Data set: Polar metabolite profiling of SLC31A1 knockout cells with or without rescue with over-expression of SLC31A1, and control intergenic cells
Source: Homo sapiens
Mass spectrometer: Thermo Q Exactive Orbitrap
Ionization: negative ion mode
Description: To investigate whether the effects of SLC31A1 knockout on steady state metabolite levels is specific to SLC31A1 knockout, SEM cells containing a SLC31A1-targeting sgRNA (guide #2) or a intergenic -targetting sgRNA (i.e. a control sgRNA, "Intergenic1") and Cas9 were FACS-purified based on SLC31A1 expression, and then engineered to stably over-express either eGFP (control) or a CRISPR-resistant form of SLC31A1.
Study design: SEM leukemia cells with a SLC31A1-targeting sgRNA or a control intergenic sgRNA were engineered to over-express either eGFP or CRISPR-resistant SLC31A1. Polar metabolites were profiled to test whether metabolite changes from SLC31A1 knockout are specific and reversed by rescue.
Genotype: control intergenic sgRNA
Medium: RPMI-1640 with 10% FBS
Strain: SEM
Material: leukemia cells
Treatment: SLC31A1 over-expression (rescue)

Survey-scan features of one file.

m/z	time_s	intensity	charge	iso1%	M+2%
950.686	1071	1.9e6	1	25	-
739.260	1071	1.6e6	2	48	-
802.739	1071	1.5e6	-	-	-
294.921	1071	1.4e6	-	-	-
719.264	1071	1.3e6	-	-	-
792.242	1071	1.2e6	2	71	-
334.880	1071	1.2e6	-	-	-
586.818	1071	1.1e6	-	-	-
895.369	1071	1.1e6	-	-	-
400.841	1071	9.7e5	-	-	-
402.884	1071	9.1e5	-	-	-
825.228	1071	8.8e5	-	-	-
789.405	1071	8.4e5	-	-	-
400.896	1071	7.1e5	-	-	-
91.639	1071	6.9e5	-	-	-
754.083	1071	6.8e5	-	-	-
372.958	1071	6.4e5	-	-	-
944.019	1071	5.7e5	-	-	-
334.913	1071	5.6e5	-	-	-
91.638	1071	5.5e5	-	-	-
932.695	1071	5.1e5	-	-	-
951.187	1071	5.1e5	2	94	-
400.890	1071	4.5e5	-	-	-
79.865	1071	4.3e5	-	-	-
271.938	1071	4.1e5	-	-	-
100.002	1071	4.1e5	-	-	-
103.413	1071	3.6e5	-	-	-
458.827	1071	3.5e5	-	-	-
150.962	1071	3.5e5	-	-	-
76.200	1071	3.5e5	-	-	-
183.984	1071	3.4e5	-	-	-
803.070	1071	3.1e5	-	-	-
686.278	1072	1.7e6	1	13	-
507.836	1072	1.6e6	1	52	14
547.327	1072	6.7e5	-	-	-
295.405	1072	4.5e5	-	-	-
416.900	1072	4.0e5	-	-	-
864.719	1072	3.6e6	-	-	-
877.708	1072	3.4e6	1	13	-
401.370	1072	3.1e6	1	8	-
453.851	1072	2.8e6	-	-	-
348.388	1072	2.7e6	2	64	-
246.942	1072	2.5e6	-	-	-
387.879	1072	1.7e6	-	-	-
666.282	1072	1.6e6	2	76	-
767.414	1072	9.2e5	-	-	-
983.672	1072	8.3e5	-	-	-
626.811	1072	7.6e5	-	-	-
310.935	1072	7.4e5	-	-	-
454.353	1072	6.6e5	-	-	-
384.876	1072	5.7e5	-	-	-
434.856	1072	5.6e5	-	-	-
211.953	1072	5.4e5	-	-	-
82.975	1072	5.2e5	-	-	-
376.907	1072	5.1e5	-	-	-
580.313	1072	3.7e5	-	-	-
482.857	1072	3.7e5	-	-	-
403.878	1072	3.6e5	-	-	-
672.787	1072	3.2e5	-	-	-
440.836	1072	3.2e5	-	-	-
825.730	1074	2.4e6	1	37	-
442.866	1074	2.1e6	-	-	-
272.922	1074	2.0e6	-	-	-
156.955	1074	1.4e6	-	-	-
277.925	1074	1.4e6	-	-	-
296.919	1074	1.2e6	-	-	-
873.379	1074	9.5e5	-	-	-
845.225	1074	8.6e5	2	96	-
548.830	1074	8.6e5	-	-	-
228.941	1074	7.6e5	-	-	-
520.846	1074	7.4e5	-	-	-
898.206	1074	7.4e5	-	-	-
205.966	1074	4.0e5	-	-	-
646.788	1074	4.0e5	-	-	-
440.893	1074	3.9e5	-	-	-
185.971	1074	3.9e5	-	-	-
311.931	1074	3.2e5	-	-	-
368.384	1076	3.1e6	-	-	-
314.900	1076	2.4e6	-	-	-
633.295	1076	1.8e6	-	-	-
526.829	1076	1.4e6	-	-	-
579.812	1076	1.4e6	-	-	-
931.694	1076	1.3e6	-	-	-
162.968	1076	1.2e6	-	-	-
860.047	1076	1.0e6	-	-	-
334.918	1076	8.0e5	-	-	-
242.945	1076	5.9e5	-	-	-
732.092	1076	5.4e5	-	-	-
268.940	1076	5.0e5	-	-	-
231.943	1076	3.6e5	-	-	-
696.771	1076	3.2e5	-	-	-
315.402	1076	3.2e5	-	-	-
142.982	1076	3.1e5	-	-	-
560.317	1077	8.5e5	1	16	-
389.878	1077	3.3e5	-	-	-
354.893	1077	1.1e6	-	-	-
811.737	1077	6.4e5	-	-	-
227.966	1077	5.8e5	-	-	-
228.917	1077	5.1e5	-	-	-
280.949	1077	4.0e5	-	-	-
372.894	1077	3.3e5	-	-	-
944.019	1077	3.3e5	-	-	-
163.963	1079	2.1e6	-	-	-
269.928	1079	2.0e6	-	-	-
254.928	1079	9.3e5	-	-	-
237.932	1079	7.8e5	-	-	-
123.971	1079	6.2e5	-	-	-
124.972	1079	5.3e5	-	-	-
314.919	1079	4.3e5	-	-	-
865.721	1079	4.2e5	-	-	-
101.989	1079	4.2e5	-	-	-
167.961	1079	4.2e5	-	-	-
230.947	1080	4.0e5	-	-	-
222.927	1080	6.8e5	-	-	-
270.942	1080	6.0e5	-	-	-
185.976	1080	3.3e5	-	-	-
852.708	1083	5.7e5	-	-	-
567.802	1085	5.5e5	-	-	-
640.781	1085	1.1e6	-	-	-
693.763	1085	8.4e5	-	-	-
746.745	1085	8.1e5	-	-	-
726.750	1085	7.5e5	-	-	-
779.731	1085	6.1e5	-	-	-
799.727	1085	4.7e5	-	-	-
554.812	1085	3.9e5	-	-	-
832.712	1085	3.7e5	-	-	-
620.784	1086	1.2e6	1	11	-
673.767	1086	8.2e5	1	27	-
375.870	1087	2.6e6	1	11	-
342.883	1087	1.5e6	-	-	-
840.700	1087	1.5e6	1	19	-
946.664	1087	8.9e5	-	-	-
708.757	1087	5.0e5	-	-	-
880.692	1087	3.2e5	-	-	-
628.772	1088	3.4e6	1	10	-
668.765	1088	8.5e5	-	-	-
562.800	1088	3.4e6	1	8	10
355.873	1088	2.9e6	1	12	-
734.736	1088	1.3e6	-	-	-
383.857	1088	7.3e5	1	28	-
351.874	1088	6.7e5	-	-	-
461.838	1088	6.0e5	-	-	-
681.754	1088	6.0e5	1	13	-
648.768	1088	5.3e5	1	17	-
469.824	1088	4.9e5	-	-	-
575.789	1088	4.5e5	-	-	-
409.357	1088	4.4e5	-	-	-
500.826	1088	4.2e5	-	-	-
754.732	1088	3.8e5	-	-	-
787.717	1088	3.3e5	-	-	-
82.975	1088	3.3e5	-	-	-
496.828	1089	7.2e5	-	-	-
636.758	1089	3.1e5	-	-	-
95.986	1090	3.7e6	-	-	-
352.868	1090	1.2e6	-	-	-
856.674	1090	9.7e5	-	-	-
750.710	1090	8.1e5	-	-	-
162.969	1090	4.7e5	-	-	-
962.638	1090	4.0e5	-	-	-
656.755	1090	4.0e5	1	23	25
689.741	1090	3.7e5	1	23	-
630.771	1090	3.1e5	-	-	-
538.781	1091	2.8e6	1	6	16
644.746	1091	1.6e6	1	18	18
578.774	1091	1.6e6	1	8	18
363.860	1091	1.1e6	1	25	-
684.738	1091	5.0e5	1	15	24
424.830	1091	8.0e5	1	38	-
328.889	1091	7.6e5	-	-	-
766.683	1091	4.8e5	-	-	-
872.648	1091	3.7e5	-	-	-
554.755	1093	2.1e6	1	7	21
660.720	1093	1.1e6	1	15	24
594.748	1093	1.1e6	1	7	23
222.924	1093	9.5e5	-	-	-
371.847	1093	5.8e5	-	-	-
288.896	1093	5.6e5	-	-	-
493.786	1093	3.7e5	1	24	-
286.897	1093	3.4e5	-	-	-
516.799	1093	3.4e5	-	-	-
700.712	1093	3.2e5	-	-	-
488.783	1095	3.1e6	1	6	20
200.942	1095	2.7e6	-	-	-
300.872	1095	1.1e6	-	-	-
140.940	1095	8.4e5	-	-	-
676.694	1095	7.4e5	1	18	24
304.870	1095	6.2e5	-	-	-
782.658	1095	4.1e5	-	-	-
440.803	1095	3.7e5	-	-	-
344.862	1095	3.3e5	-	-	-
610.722	1096	7.8e5	1	8	30
504.757	1096	1.7e6	1	5	30
570.729	1096	1.5e6	1	10	31
692.668	1096	3.9e5	1	25	34
798.632	1096	3.1e5	-	-	-
548.747	1097	3.4e5	-	-	-
156.952	1098	2.4e6	-	-	-
586.703	1098	9.6e5	1	8	31
161.958	1098	7.2e5	-	-	-
221.891	1098	6.5e5	-	-	-
184.929	1098	5.0e5	-	-	-
626.696	1098	4.6e5	1	5	-
316.846	1098	3.2e5	-	-	-
564.721	1098	3.2e5	-	-	-
238.898	1098	3.1e5	-	-	-
222.885	1099	3.7e6	1	3	2
194.908	1099	3.6e6	-	-	-
464.764	1099	3.0e6	1	6	27
520.731	1099	1.1e6	1	6	36
320.844	1099	1.0e6	1	4	22
141.974	1099	9.1e5	-	-	-
97.984	1099	7.5e5	-	-	-
196.906	1099	4.7e5	-	-	-
226.018	1099	3.9e5	-	-	-
708.641	1099	3.3e5	-	-	-
257.982	1099	3.1e5	-	-	-
398.792	1101	3.5e6	1	4	27
482.737	1101	5.5e5	1	3	-
72.970	1101	2.6e6	-	-	-
480.739	1101	1.9e6	-	-	-
602.677	1101	6.2e5	1	9	43
536.705	1101	5.5e5	-	-	-
432.921	1101	5.3e5	1	20	-
156.914	1101	4.0e5	-	-	-
172.926	1101	3.6e5	-	-	-
414.767	1102	1.5e6	1	5	40
154.916	1103	2.9e6	-	-	-
118.958	1103	1.5e6	-	-	-
216.916	1103	9.5e5	-	-	-
119.002	1103	6.6e5	-	-	-
376.772	1103	4.5e5	-	-	-
618.651	1103	3.2e5	-	-	-
292.828	1104	2.9e6	1	3	26
496.713	1104	8.1e5	1	4	38
336.818	1104	1.0e6	1	1	31
177.932	1104	3.9e5	-	-	-
105.019	1104	3.6e5	-	-	-
117.955	1106	7.8e5	-	-	-
430.741	1106	3.9e5	1	2	-
210.882	1106	3.9e5	-	-	-
374.774	1107	1.2e6	-	-	-
116.929	1109	5.6e5	-	-	-
105.019	1112	3.8e5	-	-	-
128.035	1114	1.6e6	-	-	-
105.019	1122	4.2e5	-	-	-
162.940	1122	3.2e5	-	-	-
94.993	1126	5.6e5	-	-	-
105.019	1129	4.5e5	-	-	-
432.816	1129	3.3e5	1	9	-
128.035	1134	1.6e6	-	-	-
138.020	1134	7.9e5	-	-	-
228.932	1140	1.5e6	-	-	-
334.897	1140	7.1e5	1	5	-
310.878	1140	6.2e5	-	-	-
350.871	1140	5.6e5	-	-	-
416.843	1140	5.6e5	1	5	5
268.925	1140	5.6e5	-	-	-
400.869	1140	5.3e5	1	7	-
294.904	1140	4.2e5	-	-	-
94.993	1145	5.9e5	-	-	-
94.993	1150	6.1e5	-	-	-
128.035	1153	1.7e6	-	-	-
128.035	1163	1.6e6	-	-	-
138.020	1165	7.6e5	-	-	-
105.019	1170	5.1e5	-	-	-
100.986	1175	1.2e6	-	-	-
94.993	1175	6.7e5	-	-	-
105.019	1190	5.2e5	-	-	-
116.929	1191	3.2e6	-	-	-
76.970	1191	2.1e6	-	-	-
